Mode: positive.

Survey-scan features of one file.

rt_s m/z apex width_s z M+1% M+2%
386 124.959 1.5e1 12 - - -
386 128.033 1.0e1 18 - - -
386 102.508 9.2e0 8 - - -
386 102.012 8.1e0 11 - - -
387 126.972 1.9e1 9 - - -
387 517.173 1.8e1 10 - - -
387 380.827 1.0e1 9 - - -
387 102.008 1.0e1 9 - - -
388 145.929 2.4e1 8 - - -
388 110.976 1.4e1 20 - - -
389 128.029 1.1e1 12 - - -
389 171.148 7.1e0 15 - - -
390 153.962 1.6e1 11 - - -
390 100.317 7.1e0 7 - - -
391 109.969 2.2e1 58 - - -
391 117.934 1.7e1 8 - - -
391 281.055 1.6e1 9 - - -
392 153.958 1.8e1 15 - - -
392 103.962 1.3e1 11 - - -
392 153.127 1.0e1 5 - - -
392 383.838 7.0e0 10 - - -
394 149.931 1.6e1 19 - - -
395 124.957 1.7e1 16 - - -
395 109.965 1.6e1 8 - - -
395 189.925 1.4e1 9 - - -
396 142.955 1.5e1 7 - - -
396 126.970 1.4e1 11 - - -
397 185.924 2.5e1 39 - - -
397 183.923 1.6e1 7 - - -
397 245.878 1.3e1 13 - - -
398 184.927 2.1e1 16 - - -
398 181.925 1.7e1 22 - - -
398 119.959 1.5e1 9 - - -
398 241.881 1.4e1 10 - - -
400 145.928 2.0e1 9 - - -
401 119.955 1.7e1 6 - - -
401 100.146 7.3e0 9 - - -
401 163.970 5.1e0 5 - - -
401 160.960 4.1e0 10 - - -
402 297.083 2.0e1 21 - - -
